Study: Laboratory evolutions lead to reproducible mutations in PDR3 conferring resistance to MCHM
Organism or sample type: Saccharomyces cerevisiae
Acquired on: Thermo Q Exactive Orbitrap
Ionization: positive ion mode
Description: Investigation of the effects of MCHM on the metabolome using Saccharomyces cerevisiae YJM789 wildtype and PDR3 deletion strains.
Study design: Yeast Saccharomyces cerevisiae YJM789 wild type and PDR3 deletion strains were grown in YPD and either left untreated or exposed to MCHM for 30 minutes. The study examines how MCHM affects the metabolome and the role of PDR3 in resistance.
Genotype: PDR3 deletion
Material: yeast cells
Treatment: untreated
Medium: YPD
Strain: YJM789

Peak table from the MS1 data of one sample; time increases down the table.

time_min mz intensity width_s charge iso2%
1.21 156.113 3.3e5 6 - -
1.21 198.160 2.8e5 10 - -
1.21 222.097 1.9e5 4 - -
1.21 201.984 1.6e5 6 - -
1.21 131.163 1.3e5 26 - -
1.21 358.368 1.2e5 10 - -
1.21 83.052 1.2e5 8 - -
1.21 184.145 1.1e5 6 - -
1.21 302.196 1.0e5 5 - -
1.21 157.097 1.0e5 11 - -
1.21 375.345 8.9e4 13 - -
1.23 384.115 1.9e6 3 - -
1.23 227.010 3.0e5 20 - -
1.23 150.128 1.4e5 16 - -
1.23 218.979 1.3e5 15 - -
1.23 158.191 1.1e5 14 - -
1.24 138.055 8.5e5 6 - -
1.24 84.058 8.3e5 8 - -
1.24 216.098 6.1e5 3 - -
1.24 274.274 4.3e5 18 - -
1.24 89.507 3.6e5 19 - -
1.24 456.209 3.4e5 3 - -
1.24 90.977 2.9e5 18 - -
1.24 583.309 2.2e5 3 - -
1.24 141.139 1.5e5 16 - -
1.24 120.102 1.1e5 15 - -
1.24 150.092 9.4e4 4 - -
1.25 182.082 7.9e5 10 - -
1.25 144.081 6.9e5 9 - -
1.25 552.296 4.5e5 8 1 -
1.25 252.109 4.3e5 3 - -
1.25 150.078 4.2e5 6 - -
1.25 404.256 1.9e5 7 - -
1.25 456.368 1.8e5 6 - -
1.25 302.305 1.6e5 16 - -
1.25 116.144 1.4e5 16 - -
1.25 61.048 1.3e5 6 - -
1.25 176.071 1.3e5 10 - -
1.25 182.191 1.2e5 12 - -
1.25 159.113 9.4e4 7 - -
1.27 118.066 2.0e6 10 1 -
1.27 93.071 1.2e6 8 - -
1.27 103.055 9.6e5 7 - -
1.27 279.171 8.2e5 6 1 -
1.27 179.118 6.6e5 6 - -
1.27 91.055 4.8e5 10 - -
1.27 77.039 3.6e5 6 - -
1.27 391.284 1.9e5 20 - -
1.27 111.092 1.6e5 12 - -
1.27 193.134 1.1e5 7 - -
1.27 277.105 1.1e5 6 - -
1.27 146.093 1.0e5 8 - -
1.27 132.003 1.0e5 9 - -
1.28 274.103 1.3e6 4 - -
1.28 340.261 7.8e5 33 - -
1.28 302.099 6.6e5 4 - -
1.28 224.012 1.8e5 16 - -
1.28 212.103 1.8e5 10 - -
1.28 239.176 1.1e5 6 - -
1.28 146.154 9.9e4 6 - -
1.29 118.123 1.3e6 15 1 -
1.29 136.048 1.2e6 3 - -
1.29 126.055 1.2e6 6 - -
1.29 145.170 6.8e5 31 - -
1.29 149.071 5.2e5 8 - -
1.29 357.240 2.1e5 19 - -
1.29 102.125 1.8e5 11 - -
1.29 286.176 1.7e5 3 - -
1.29 199.108 1.7e5 6 - -
1.29 145.097 1.3e5 6 - -
1.29 134.081 1.0e5 15 - -
1.31 171.186 2.3e6 9 1 -
1.31 75.101 2.0e6 5 - -
1.31 470.225 2.0e6 4 - -
1.31 100.113 1.7e6 12 - -
1.31 182.985 1.3e6 13 - -
1.31 131.095 7.3e5 6 - -
1.31 492.207 4.6e5 4 - -
1.31 262.038 4.4e5 4 - -
1.31 255.171 3.9e5 8 - -
1.31 229.093 3.6e5 5 - -
1.31 74.099 3.2e5 4 - -
1.31 544.302 3.0e5 4 - -
1.31 115.076 2.7e5 13 - -
1.31 169.170 2.4e5 12 - -
1.31 141.959 1.3e5 14 - -
1.31 222.149 1.2e5 6 - -
1.31 152.071 1.1e5 6 - -
1.31 156.139 1.1e5 8 - -
1.32 371.156 1.7e6 4 1 -
1.32 262.098 9.5e5 5 1 -
1.32 194.118 5.6e5 8 - -
1.32 91.006 4.3e5 7 - -
1.32 241.155 3.7e5 6 - -
1.32 160.026 3.0e5 11 - -
1.32 74.095 2.9e5 9 - -
1.32 247.111 2.8e5 3 - -
1.32 145.108 2.7e5 18 - -
1.32 307.123 2.6e5 7 - -
1.32 264.113 2.4e5 8 - -
